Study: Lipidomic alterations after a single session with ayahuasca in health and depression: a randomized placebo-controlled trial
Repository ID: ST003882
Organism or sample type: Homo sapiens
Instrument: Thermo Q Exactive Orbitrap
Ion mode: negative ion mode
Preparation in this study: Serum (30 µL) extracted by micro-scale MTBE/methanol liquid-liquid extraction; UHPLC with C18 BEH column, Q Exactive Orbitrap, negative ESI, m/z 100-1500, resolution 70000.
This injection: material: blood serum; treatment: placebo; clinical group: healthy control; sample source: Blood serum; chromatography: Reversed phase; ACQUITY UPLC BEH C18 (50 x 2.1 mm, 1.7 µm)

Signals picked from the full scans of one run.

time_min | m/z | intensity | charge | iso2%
12.65 | 369.2645 | 2.2e5 | - | -
12.65 | 457.2809 | 2.1e5 | - | -
12.65 | 153.0226 | 1.9e5 | - | -
12.65 | 297.2071 | 1.8e5 | - | -
12.67 | 197.0820 | 2.3e5 | - | -
12.67 | 203.9827 | 2.2e5 | - | -
12.67 | 422.2052 | 2.1e5 | - | -
12.67 | 277.1293 | 2.0e5 | - | -
12.67 | 432.9506 | 1.9e5 | - | -
12.68 | 302.9990 | 2.0e5 | - | -
12.68 | 425.2759 | 2.0e5 | - | -
12.69 | 212.1292 | 4.3e5 | - | -
12.69 | 459.2238 | 2.5e5 | - | -
12.69 | 517.3010 | 2.5e5 | - | -
12.69 | 355.1528 | 2.4e5 | - | -
12.69 | 112.0768 | 2.3e5 | - | -
12.69 | 325.1058 | 2.2e5 | - | -
12.70 | 343.0369 | 2.6e5 | - | -
12.70 | 341.2227 | 2.2e5 | - | -
12.70 | 475.1744 | 2.0e5 | - | -
12.71 | 411.1789 | 3.0e5 | - | -
12.71 | 360.0167 | 2.8e5 | - | -
12.73 | 209.9689 | 4.7e5 | - | -
12.73 | 552.2661 | 2.8e5 | - | -
12.73 | 494.2241 | 2.5e5 | - | -
12.73 | 117.0557 | 2.3e5 | - | -
12.73 | 233.1029 | 2.0e5 | - | -
12.73 | 214.1894 | 1.9e5 | - | -
12.74 | 145.0870 | 2.3e5 | - | -
12.74 | 461.2757 | 2.2e5 | - | -
12.74 | 359.2439 | 2.2e5 | - | -
12.74 | 371.2437 | 2.0e5 | - | -
12.74 | 341.2062 | 2.0e5 | - | -
12.74 | 291.1451 | 2.0e5 | - | -
12.74 | 447.0353 | 1.6e5 | - | -
12.75 | 293.0800 | 3.0e5 | - | -
12.75 | 425.3272 | 2.3e5 | - | -
12.75 | 137.0608 | 2.0e5 | - | -
12.76 | 397.1619 | 2.9e5 | - | -
12.76 | 126.9050 | 2.2e5 | - | -
12.76 | 380.1571 | 2.1e5 | - | -
12.76 | 284.9905 | 1.6e5 | - | -
12.77 | 409.1635 | 4.9e5 | - | -
12.77 | 436.1822 | 2.6e5 | - | -
12.77 | 135.0451 | 2.6e5 | - | -
12.77 | 450.1981 | 2.6e5 | - | -
12.77 | 536.2713 | 2.3e5 | - | -
12.77 | 101.0608 | 2.0e5 | - | -
12.77 | 391.2341 | 1.7e5 | - | -
12.77 | 149.0607 | 1.5e5 | - | -
12.79 | 334.9703 | 2.5e5 | - | -
12.79 | 383.3167 | 2.2e5 | - | -
12.79 | 382.3409 | 2.1e5 | - | -
12.79 | 455.2055 | 2.1e5 | - | -
12.79 | 419.2651 | 2.1e5 | - | -
12.79 | 207.0663 | 2.0e5 | - | -
12.79 | 215.0097 | 1.9e5 | - | -
12.79 | 341.1599 | 1.9e5 | - | -
12.80 | 361.0121 | 2.9e5 | - | -
12.80 | 473.2387 | 2.4e5 | - | -
12.80 | 347.2074 | 1.6e5 | - | -
12.81 | 395.1657 | 2.0e5 | - | -
12.81 | 253.1076 | 2.0e5 | - | -
12.81 | 459.9697 | 1.8e5 | - | -
12.82 | 108.9965 | 3.6e5 | - | -
12.82 | 349.1421 | 3.5e5 | - | -
12.82 | 217.0137 | 2.8e5 | - | -
12.82 | 437.1947 | 2.6e5 | - | -
12.82 | 424.1797 | 2.5e5 | - | -
12.82 | 204.0263 | 1.9e5 | - | -
12.84 | 321.1111 | 2.7e5 | - | -
12.85 | 396.1462 | 4.0e5 | - | -
12.85 | 381.1684 | 3.5e5 | - | -
12.85 | 397.1996 | 2.8e5 | - | -
12.85 | 509.2523 | 2.2e5 | - | -
12.85 | 130.9922 | 2.2e5 | - | -
12.85 | 487.2547 | 1.5e5 | - | -
12.86 | 260.9462 | 4.9e5 | - | -
12.86 | 519.1489 | 3.0e5 | - | -
12.86 | 478.2294 | 2.9e5 | - | -
12.86 | 439.2102 | 2.8e5 | - | -
12.86 | 445.2078 | 2.6e5 | - | -
12.86 | 492.2451 | 2.2e5 | - | -
12.86 | 325.1060 | 2.0e5 | - | -
12.86 | 357.1320 | 2.0e5 | - | -
12.86 | 517.3011 | 1.9e5 | - | -
12.86 | 389.2904 | 1.6e5 | - | -
12.87 | 159.9756 | 3.6e5 | - | -
12.87 | 248.5816 | 2.3e5 | - | -
12.87 | 385.2595 | 2.1e5 | - | -
12.87 | 355.1760 | 2.0e5 | - | -
12.87 | 377.2186 | 1.4e5 | - | -
12.88 | 351.1578 | 2.9e5 | - | -
12.88 | 269.1030 | 1.8e5 | - | -
12.89 | 467.2056 | 3.6e5 | - | -
12.89 | 253.0848 | 2.4e5 | - | -
12.89 | 525.2471 | 2.0e5 | - | -
12.89 | 399.2027 | 2.0e5 | - | -
12.89 | 453.2261 | 1.8e5 | - | -
12.89 | 329.1968 | 1.8e5 | - | -
